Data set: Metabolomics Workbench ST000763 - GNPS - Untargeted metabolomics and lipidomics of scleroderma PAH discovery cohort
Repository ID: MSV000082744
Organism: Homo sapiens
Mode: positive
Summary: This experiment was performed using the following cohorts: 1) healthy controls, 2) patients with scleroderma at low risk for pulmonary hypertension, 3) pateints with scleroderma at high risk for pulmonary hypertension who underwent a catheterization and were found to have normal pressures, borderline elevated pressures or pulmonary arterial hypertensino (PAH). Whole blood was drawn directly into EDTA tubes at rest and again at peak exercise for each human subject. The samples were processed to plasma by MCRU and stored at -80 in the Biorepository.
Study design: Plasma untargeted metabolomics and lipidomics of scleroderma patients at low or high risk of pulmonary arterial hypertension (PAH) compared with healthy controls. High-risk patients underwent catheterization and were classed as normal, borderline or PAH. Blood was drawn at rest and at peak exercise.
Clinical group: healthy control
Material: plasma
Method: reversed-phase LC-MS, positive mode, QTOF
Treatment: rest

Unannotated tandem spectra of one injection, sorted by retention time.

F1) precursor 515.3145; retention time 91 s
dominant: [515.314]
minor: [104.107, 478.324]
trace: [86.098, 162.949, 181.022, 184.073, 240.100, 260.921, 296.059, 313.274, 316.942, 415.196, 419.184, 419.205, 431.179, 431.200, 470.388, 475.215, 478.263, 485.774, 496.340]

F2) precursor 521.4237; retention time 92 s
dominant: [184.073, 521.417]
major: [185.075, 462.263, 503.334, 503.408]
minor: [104.107, 125.000, 375.361, 391.361, 405.373, 461.255, 467.383, 485.397]
trace: [105.110, 133.101, 223.169, 343.261, 379.286, 407.308, 461.186, 504.250]

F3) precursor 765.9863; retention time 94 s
dominant: [518.320]
major: [459.248]
minor: [519.321, 765.985]
trace: [104.109]

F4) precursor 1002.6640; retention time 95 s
dominant: [1002.655]
major: [991.663]
minor: [496.340, 518.322]
trace: [184.072, 459.250, 478.330, 497.346, 510.359, 519.320, 534.300, 568.341, 754.994, 910.543, 992.639, 992.668, 992.704]

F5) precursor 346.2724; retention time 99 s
dominant: [329.008, 346.274]
major: [98.985, 252.998]
minor: [174.993, 176.990, 251.000, 329.082]
trace: [88.111, 131.086, 133.104, 169.097, 185.129, 196.041, 203.101, 263.187, 293.167, 302.020, 328.224, 329.190, 329.241, 329.263]

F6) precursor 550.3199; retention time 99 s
dominant: [533.288]
major: [119.086, 184.072, 237.165]
minor: [133.065, 235.147, 279.124, 297.135, 309.129, 413.196, 438.192, 507.248, 509.112]
trace: [129.054, 135.080, 435.160, 437.184, 437.211, 447.253, 489.244, 497.349, 507.225]

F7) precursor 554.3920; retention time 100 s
dominant: [496.340]
minor: [184.073, 478.329, 554.393]
trace: [104.108]

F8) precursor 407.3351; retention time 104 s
dominant: [239.148, 347.180]
major: [84.080, 89.061, 133.085, 155.008, 264.139, 282.141, 324.207, 347.260, 407.332]
minor: [59.063, 264.169, 303.226, 306.188, 324.146, 324.178, 346.991, 347.142, 372.241, 390.222, 390.319]

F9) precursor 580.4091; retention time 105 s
dominant: [522.356]
minor: [184.073, 504.344, 580.407]
trace: [104.108]

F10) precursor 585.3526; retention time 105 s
dominant: [585.352]
minor: [59.063, 171.148]
trace: [113.096, 184.070, 343.190, 361.225, 473.245, 473.266, 485.259, 498.362, 503.334, 504.415, 527.360, 529.092, 540.139, 544.324, 544.349, 550.459, 567.411, 567.467, 568.464]

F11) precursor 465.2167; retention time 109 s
dominant: [235.148, 331.146]
major: [220.124, 313.135, 465.213]
minor: [119.084, 131.086, 167.063, 197.071, 221.125, 223.150, 225.063, 237.164, 259.016, 281.110, 299.116, 405.300, 412.333, 448.355]
trace: [163.151, 205.099, 447.388]

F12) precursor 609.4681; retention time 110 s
dominant: [522.357]
major: [592.464, 609.475]
minor: [184.074, 471.366, 510.357, 556.449, 574.454]
trace: [104.107, 279.229, 280.240, 446.205, 448.349, 462.353, 492.342, 504.337, 538.425, 549.296, 549.318, 551.349, 555.437, 591.473]

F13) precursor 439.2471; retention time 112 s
dominant: [319.194]
major: [439.246]
minor: [379.214]
trace: [119.084, 133.065, 135.080, 159.115, 161.132, 171.116, 207.103, 263.126, 320.202]

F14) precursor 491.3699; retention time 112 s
dominant: [435.170, 491.369]
major: [229.003]
minor: [165.029, 183.041, 211.130]
trace: [117.009, 147.020, 198.989, 239.161, 271.148, 379.106, 379.122, 417.157]

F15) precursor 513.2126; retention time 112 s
dominant: [457.150]
major: [513.212]
trace: [104.107, 184.074, 185.078, 186.078, 250.988, 393.177, 460.379, 478.380, 495.345, 496.410]

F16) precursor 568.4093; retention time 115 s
dominant: [510.356]
minor: [184.073, 492.344, 568.409]
trace: [104.108]

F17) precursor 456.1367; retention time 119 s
dominant: [399.078, 415.110, 456.136]
minor: [299.026, 369.076]
trace: [133.090, 177.113, 196.945, 315.019, 329.033, 340.707, 349.229, 359.046, 359.055, 421.365, 433.122, 433.146, 443.107, 443.145]

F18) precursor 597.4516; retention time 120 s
dominant: [510.356, 597.452]
minor: [184.073, 492.349]
trace: [88.114, 104.107, 508.734, 537.279, 537.307, 561.485, 579.431, 579.466, 579.498]

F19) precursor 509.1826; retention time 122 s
dominant: [509.185]
major: [453.123]
minor: [104.106, 223.053, 321.030, 397.067, 436.163, 492.226]
trace: [105.112, 125.001, 159.082, 215.145, 243.179, 279.120, 323.042, 324.031, 335.179, 379.096, 380.101, 435.154, 449.173, 492.261]

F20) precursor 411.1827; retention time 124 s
dominant: [133.066, 411.185]
minor: [105.071, 245.003, 310.181]
trace: [88.116, 89.057, 107.086, 133.093, 135.081, 155.097, 213.094, 261.117, 277.100, 310.160, 327.084, 351.188, 394.261]

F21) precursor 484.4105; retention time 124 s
dominant: [484.413]
major: [285.181]
minor: [89.063, 133.084, 283.175, 284.178, 467.381]
trace: [90.064, 91.064, 134.088, 135.088, 177.112, 178.119, 179.124, 196.127, 235.207, 239.153, 240.150, 431.345, 431.361, 449.370, 467.236]

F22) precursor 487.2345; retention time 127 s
dominant: [487.234]
major: [235.110, 281.067]
minor: [217.098]
trace: [135.117, 149.041, 151.053, 179.004, 197.010, 431.179, 469.216]

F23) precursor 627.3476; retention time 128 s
dominant: [627.344]
major: [97.077]
minor: [139.122, 591.389, 610.245, 610.477]
trace: [319.230, 526.373, 531.278, 532.268, 567.185, 567.294, 567.393, 567.425, 574.440, 586.310, 586.409, 591.455, 592.465, 592.490, 593.186, 610.276]

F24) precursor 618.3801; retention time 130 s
dominant: [618.378]
major: [88.113]
trace: [531.274, 558.437, 616.413]

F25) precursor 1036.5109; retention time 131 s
dominant: [531.273]
major: [548.303, 1036.514]
minor: [397.203]
trace: [119.085, 133.065, 263.130, 307.109, 411.181, 489.219, 506.367, 546.357, 547.269, 547.344, 976.503]

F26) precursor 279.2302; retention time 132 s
dominant: [98.977, 149.024, 159.033, 201.047]
major: [158.997, 219.092, 279.228]
minor: [173.052, 205.086, 219.053]
trace: [54.989, 67.056, 81.070, 121.030, 128.059, 153.066, 171.034, 178.092, 196.145, 219.017, 223.169, 237.170]

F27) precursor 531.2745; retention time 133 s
dominant: [531.274]
major: [119.086]
minor: [133.065, 263.128, 397.201, 411.182]
trace: [91.054, 115.056, 117.070, 135.084, 235.151, 237.165, 243.102, 253.158, 261.114, 277.108, 279.123, 307.119, 342.304, 471.301, 472.277, 472.310]

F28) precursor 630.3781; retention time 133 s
dominant: [630.378]
minor: [100.114, 119.086, 531.273]
trace: [133.063, 133.088, 235.150, 263.125, 307.121, 397.208, 411.183, 415.253, 416.257, 417.266, 465.228, 548.362, 559.477, 568.349, 570.338, 612.464, 613.471, 613.501]

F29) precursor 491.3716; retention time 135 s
dominant: [491.370]
minor: [239.162, 275.187]
trace: [147.019, 211.135, 223.053, 267.187, 275.203, 303.236, 310.175, 311.171, 370.227, 379.093, 379.167, 431.143, 435.152, 435.170, 447.310, 447.382, 456.298, 456.346, 474.363]

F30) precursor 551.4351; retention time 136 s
dominant: [295.193, 534.292]
minor: [119.084, 120.088, 184.073, 237.163, 238.165, 414.207, 478.192, 497.424, 506.364, 515.431, 533.288, 542.331]
trace: [133.064, 157.092, 185.075, 279.124, 280.126, 413.188, 491.322, 507.354]

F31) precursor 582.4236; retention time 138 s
dominant: [524.372]
minor: [184.074, 506.361, 582.424]
trace: [104.108]

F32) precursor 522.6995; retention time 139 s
dominant: [184.074, 469.398, 505.422]
major: [88.114, 505.393, 505.455]
minor: [458.417, 468.398, 504.417]

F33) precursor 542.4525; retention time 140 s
dominant: [542.453]
minor: [327.201, 328.204, 329.208, 525.430]
trace: [89.060, 90.062, 133.088, 134.086, 135.090, 177.114, 178.115, 179.119, 285.171, 333.271, 471.416, 483.248, 489.406, 489.432, 506.424, 507.442, 524.444]

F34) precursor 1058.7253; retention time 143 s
dominant: [1058.723]
major: [1047.739]
minor: [524.373, 546.355]
trace: [104.108, 487.284, 506.369, 525.379, 526.379, 527.383, 538.390, 547.351, 797.043, 1048.735, 1055.339]

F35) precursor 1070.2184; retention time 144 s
dominant: [546.354, 1070.222]
major: [487.281, 547.358]
minor: [488.285]
trace: [104.108, 524.370, 538.386, 627.468, 805.026, 1067.281]

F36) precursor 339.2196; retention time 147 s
dominant: [321.212]
minor: [98.976, 114.962, 153.036, 158.999, 219.057, 256.129, 256.173, 279.232]
trace: [59.058, 102.131, 125.024, 127.084, 143.152, 178.080, 184.143, 233.152, 238.150, 255.147, 256.962, 279.131, 322.236]

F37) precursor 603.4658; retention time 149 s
dominant: [321.211, 603.466]
trace: [101.105, 323.285, 542.217]

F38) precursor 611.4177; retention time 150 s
dominant: [611.415]
minor: [524.369, 558.459, 576.474, 594.479]
trace: [104.111, 184.073, 277.221, 278.218, 279.233, 280.229, 297.245, 313.222, 403.359, 465.230, 526.296, 530.487, 548.480, 553.253, 558.483, 575.453, 594.461]

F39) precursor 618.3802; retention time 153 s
dominant: [618.377]
major: [88.113]
trace: [119.086, 337.233, 338.237, 339.254, 340.254, 397.193, 531.274]

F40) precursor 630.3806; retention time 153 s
dominant: [531.273, 630.379]
minor: [100.113, 119.086, 263.126, 397.201]
trace: [83.088, 133.066, 235.147, 243.104, 261.112, 307.118, 411.179, 600.325]

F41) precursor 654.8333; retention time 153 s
dominant: [581.242, 637.305, 638.308]
major: [582.247]
minor: [525.180, 526.184]
trace: [337.024, 393.087, 469.118, 654.831]

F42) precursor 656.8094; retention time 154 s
dominant: [637.304, 639.311]
major: [581.243, 583.246, 640.312, 656.810]
minor: [525.179, 527.187, 582.245, 584.248, 638.305, 654.336]
trace: [337.025, 338.026, 339.029, 393.087, 394.095, 395.089, 469.118, 471.122, 526.182, 648.295]

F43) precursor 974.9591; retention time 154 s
dominant: [637.305, 659.286, 974.957]
major: [654.332]
minor: [581.244, 638.307, 639.313, 660.290]
trace: [525.175, 584.257, 640.314, 655.326, 655.351, 656.341, 657.336, 966.433, 966.466]

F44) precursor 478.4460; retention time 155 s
dominant: [88.113, 478.448]
minor: [443.346, 461.267]
trace: [129.067, 165.089, 395.254, 397.290, 418.187, 418.210, 425.346, 442.371, 443.228, 443.364, 460.388]

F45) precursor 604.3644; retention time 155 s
dominant: [604.360]
minor: [74.098, 531.282]
trace: [119.084, 133.067, 214.162, 279.237, 321.217, 322.209, 397.191, 531.254, 546.333]

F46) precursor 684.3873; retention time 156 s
dominant: [639.314, 643.318]
major: [583.249, 638.316]
minor: [220.180, 526.173, 527.191, 582.252]
trace: [501.350, 555.282, 625.332, 661.300, 661.326]

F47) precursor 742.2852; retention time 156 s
dominant: [660.289, 742.290]
minor: [659.288, 701.224]
trace: [102.130, 104.990, 184.072, 531.278, 637.321, 638.147, 661.313, 697.354, 712.279, 740.028]

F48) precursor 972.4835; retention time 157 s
dominant: [637.304]
major: [654.332, 972.481]
minor: [581.242, 638.311]
trace: [525.180, 582.247, 655.337]

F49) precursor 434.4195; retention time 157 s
dominant: [88.113]
major: [399.324, 417.203]
minor: [120.091, 137.096, 245.233, 267.192, 381.319, 417.243]
trace: [351.174]

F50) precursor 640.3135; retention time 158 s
dominant: [640.313]
major: [584.250]
minor: [528.187, 583.247]
trace: [279.231, 338.023, 339.028, 395.088, 396.088, 471.123, 472.114, 526.186, 527.182, 577.478, 582.240, 595.489, 623.311, 638.281]

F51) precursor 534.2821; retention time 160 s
dominant: [534.285]
minor: [119.086, 120.090, 400.209]
trace: [121.093, 133.070, 134.067, 236.158, 263.127, 264.132, 266.131, 309.124, 310.122, 397.031, 397.055, 400.233, 413.200, 414.190, 433.136, 474.210, 474.240, 475.291]

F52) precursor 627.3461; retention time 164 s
dominant: [627.343]
major: [97.077, 610.277]
minor: [567.376, 583.332, 595.435, 609.482, 610.310]
trace: [88.111, 283.260, 413.262, 531.262, 532.281, 542.318, 554.218, 564.343, 565.180, 567.309, 591.427, 592.431, 609.438, 610.507]

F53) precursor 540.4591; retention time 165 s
dominant: [505.426, 523.434, 540.454]
major: [469.407, 487.418]
minor: [184.074, 186.080, 189.166, 207.177, 219.174, 237.190, 327.202, 387.323, 389.346, 451.401, 459.419, 477.395, 522.382]
trace: [159.081, 185.073, 225.178, 522.429]

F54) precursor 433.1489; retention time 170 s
dominant: [377.089, 433.149]
major: [321.024, 416.219]
minor: [119.086, 147.122, 279.113]
trace: [135.078, 147.076, 175.013, 215.138, 335.186, 415.358, 416.249]

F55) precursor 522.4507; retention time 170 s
dominant: [469.404, 505.423, 522.446]
major: [184.075, 487.418]
minor: [251.202, 273.180, 385.318, 504.350]
trace: [88.118, 123.121, 133.103, 252.210, 259.169, 313.294, 325.285, 371.296, 373.305, 392.373, 451.400, 486.397, 504.402]

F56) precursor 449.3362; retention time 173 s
dominant: [59.063]
minor: [84.082, 88.116, 102.125, 367.332, 414.298, 431.347]
trace: [413.339, 431.321]

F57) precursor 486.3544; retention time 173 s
dominant: [486.348]
major: [88.113]
minor: [419.358]
trace: [59.066, 74.096, 133.072, 451.379]

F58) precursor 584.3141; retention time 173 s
dominant: [539.253, 584.312]
minor: [159.080, 231.078, 483.193]
trace: [107.049, 131.085, 175.016, 253.124, 549.442, 567.421, 567.459]

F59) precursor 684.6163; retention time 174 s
dominant: [684.609]
major: [88.114]
minor: [599.454, 621.446, 667.412, 667.522]
trace: [59.062, 143.154, 145.161, 195.960, 317.265, 429.090, 557.469, 569.384, 580.537, 599.490, 624.344, 639.317, 667.333, 667.449]

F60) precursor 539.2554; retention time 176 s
dominant: [539.256]
major: [159.080]
minor: [175.016, 231.081, 253.119, 483.189, 522.422]
trace: [107.047, 129.064, 131.044, 131.086, 133.065, 141.071, 144.058, 184.071, 223.167, 392.362, 479.238, 479.262, 504.412, 521.409, 522.335]

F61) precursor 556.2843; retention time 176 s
dominant: [539.254]
minor: [159.080, 231.078, 357.066, 371.102, 371.222, 373.097, 483.193]
trace: [131.085, 175.014, 224.064, 225.061, 253.124, 281.049, 283.046, 355.071, 356.071, 372.105, 381.177, 447.119, 521.141, 539.138]

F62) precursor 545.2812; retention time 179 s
dominant: [435.169]
major: [229.002, 545.281]
minor: [183.042, 379.104]
trace: [144.945, 165.031, 321.245]

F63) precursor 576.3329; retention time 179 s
dominant: [531.273]
major: [119.085, 576.331]
minor: [133.064, 263.126, 397.200, 411.181]
trace: [135.080, 235.147, 237.166, 243.102, 261.112, 307.119]
